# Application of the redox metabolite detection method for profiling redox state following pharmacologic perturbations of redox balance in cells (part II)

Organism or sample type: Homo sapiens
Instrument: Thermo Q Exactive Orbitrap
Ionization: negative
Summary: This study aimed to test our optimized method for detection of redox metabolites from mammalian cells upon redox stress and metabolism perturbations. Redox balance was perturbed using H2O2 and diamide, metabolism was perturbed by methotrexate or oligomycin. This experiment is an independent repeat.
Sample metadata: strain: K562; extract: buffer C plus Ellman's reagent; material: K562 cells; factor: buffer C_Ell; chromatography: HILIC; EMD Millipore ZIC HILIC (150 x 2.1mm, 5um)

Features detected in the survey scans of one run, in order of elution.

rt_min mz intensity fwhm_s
8.82 235.171 1.2e5 11
8.82 297.883 1.1e5 14
8.82 816.355 9.6e4 11
8.82 644.271 9.0e4 5
8.82 649.307 8.5e4 7
8.82 144.111 8.1e4 13
8.82 321.105 7.8e4 11
8.82 428.110 7.4e4 9
8.82 269.248 6.9e4 6
8.82 392.202 6.7e4 9
8.82 155.993 6.6e4 15
8.82 335.055 6.6e4 6
8.82 182.964 6.4e4 11
8.82 224.083 6.3e4 11
8.82 180.067 6.2e4 13
8.82 242.067 6.0e4 9
8.82 114.020 6.0e4 17
8.82 294.077 5.8e4 4
8.82 279.233 5.7e4 9
8.84 383.101 4.8e5 14
8.84 304.079 4.6e5 11
8.84 382.105 1.2e5 12
8.84 445.124 6.4e4 11
8.85 152.044 3.2e5 15
8.85 261.132 2.7e5 10
8.85 224.057 2.2e5 7
8.85 101.061 2.1e5 32
8.85 346.090 1.9e5 13
8.85 316.117 1.7e5 13
8.85 339.075 1.4e5 11
8.85 559.249 1.4e5 11
8.85 387.079 1.3e5 11
8.85 371.067 1.2e5 5
8.85 163.062 8.8e4 22
8.85 241.072 7.5e4 12
8.85 135.045 7.0e4 15
8.85 343.089 6.5e4 17
8.85 555.216 5.9e4 13
8.85 654.343 5.8e4 8
8.85 387.155 5.7e4 11
8.87 304.069 7.1e4 11
8.89 283.114 9.1e5 12
8.89 352.094 5.8e5 13
8.89 311.129 5.7e5 14
8.89 357.068 5.6e5 11
8.89 212.003 2.8e5 17
8.89 283.265 1.7e5 33
8.89 130.046 1.5e5 11
8.89 116.072 1.4e5 32
8.89 341.151 1.3e5 10
8.89 227.993 8.8e4 14
8.89 387.062 8.7e4 12
8.89 140.983 7.7e4 9
8.89 112.040 6.1e4 15
8.89 692.319 6.0e4 13
8.89 364.057 5.6e4 11
8.93 307.115 2.5e5 14
8.93 211.083 1.9e5 13
8.93 138.015 1.6e5 17
8.93 125.018 1.5e5 9
8.93 254.016 1.4e5 23
8.93 165.048 1.2e5 11
8.93 92.048 1.2e5 11
8.93 293.052 8.6e4 13
8.93 375.079 6.5e4 11
8.93 293.037 6.0e4 9
8.93 411.013 5.8e4 9
8.93 247.059 5.5e4 13
8.95 224.065 1.2e5 17
8.96 255.992 7.0e5 13
8.96 212.065 2.2e5 15
8.96 81.046 2.1e5 28
8.96 169.098 1.1e5 24
8.96 158.127 1.0e5 13
8.96 227.006 9.4e4 6
8.96 122.025 9.3e4 22
8.96 177.041 9.2e4 21
8.96 127.999 9.1e4 13
8.96 228.081 7.9e4 10
8.96 533.153 7.8e4 6
8.96 118.015 7.8e4 11
8.96 157.087 7.8e4 19
8.96 154.999 7.7e4 15
8.96 246.020 7.7e4 10
8.96 212.021 7.0e4 11
8.96 506.106 6.8e4 6
8.96 353.037 6.6e4 6
8.96 277.974 6.2e4 13
8.96 293.010 6.0e4 11
8.96 258.062 6.0e4 12
8.98 547.169 1.8e5 11
9.00 166.054 4.5e5 32
9.00 378.073 4.0e5 13
9.00 265.057 3.4e5 12
9.00 149.046 2.9e5 26
9.00 396.096 2.9e5 17
9.00 114.028 2.2e5 24
9.00 194.046 1.9e5 11
9.00 140.984 1.8e5 11
9.00 151.985 1.8e5 13
9.00 378.086 1.6e5 13
9.00 245.007 1.5e5 13
9.00 393.084 1.4e5 12
9.00 321.095 1.4e5 9
9.00 430.009 1.3e5 14
9.00 275.054 1.2e5 11
9.00 130.999 1.2e5 17
9.00 291.072 1.1e5 17
9.00 429.152 1.0e5 6
9.00 317.025 9.8e4 11
9.00 448.020 9.7e4 10
9.00 398.083 9.5e4 11
9.00 269.088 8.6e4 10
9.00 395.100 8.6e4 9
9.00 143.071 8.5e4 24
9.00 226.002 8.2e4 11
9.00 270.011 7.6e4 6
9.00 694.133 7.6e4 20
9.00 162.041 7.4e4 15
9.00 282.252 7.2e4 15
9.00 436.056 6.9e4 13
9.00 185.987 6.8e4 11
9.00 220.147 6.5e4 9
9.00 376.070 6.4e4 6
9.00 265.148 5.9e4 9
9.02 383.986 3.1e5 11
9.03 119.035 1.0e6 32
9.03 359.120 5.5e5 11
9.03 309.916 4.9e5 10
9.03 472.064 4.2e5 10
9.03 95.014 4.1e5 21
9.03 353.073 2.5e5 14
9.03 125.024 2.1e5 30
9.03 227.202 2.0e5 20
9.03 435.079 1.9e5 14
9.03 115.040 1.5e5 30
9.03 153.017 1.4e5 13
9.03 396.084 1.3e5 14
9.03 141.017 1.2e5 11
9.03 522.105 1.1e5 7
9.03 685.137 1.0e5 14
9.03 312.172 7.9e4 9
9.03 402.062 7.4e4 6
9.03 417.188 7.1e4 13
9.03 624.228 7.0e4 6
9.03 499.110 6.7e4 11
9.03 235.046 6.5e4 6
9.03 137.987 6.3e4 11
9.03 494.046 6.3e4 6
9.03 427.127 5.9e4 9
9.03 299.044 5.6e4 11
9.05 684.088 7.5e4 11
9.07 383.047 9.4e5 15
9.07 397.080 5.3e5 13
9.07 842.171 4.4e5 9
9.07 394.080 4.2e5 13
9.07 227.104 3.4e5 11
9.07 181.029 3.0e5 11
9.07 331.093 2.8e5 15
9.07 793.177 2.7e5 11
9.07 331.089 2.4e5 12
9.07 381.032 2.3e5 13
9.07 335.062 2.2e5 11
9.07 203.020 2.0e5 9
9.07 342.060 2.0e5 9
9.07 100.986 1.9e5 30
9.07 169.015 1.8e5 24
9.07 380.048 1.8e5 10
9.07 78.959 1.8e5 13
9.07 360.071 1.6e5 9
9.07 277.033 1.6e5 9
9.07 170.997 1.6e5 11
9.07 347.026 1.5e5 19
9.07 559.134 1.4e5 9
9.07 210.034 1.3e5 17
9.07 523.099 1.3e5 10
9.07 300.120 1.1e5 13
9.07 493.125 1.1e5 8
9.07 110.025 9.7e4 34
9.07 678.140 9.6e4 10
9.07 185.155 9.4e4 17
9.07 144.030 9.1e4 15
9.07 229.083 8.3e4 9
9.07 144.111 8.0e4 11
9.07 227.065 6.9e4 6
9.07 538.083 6.7e4 6
9.07 426.969 6.0e4 6
9.07 398.059 5.9e4 17
9.07 379.016 5.8e4 9
9.07 335.073 5.8e4 4
9.07 399.043 5.6e4 9
9.09 231.099 2.5e5 12
9.09 229.977 2.1e5 15
9.09 663.151 1.6e5 9
9.09 336.095 1.3e5 8
9.09 419.069 8.0e4 13
9.11 288.076 8.6e5 8
9.11 401.058 3.8e5 14
9.11 171.139 3.4e5 34
9.11 287.017 2.6e5 9
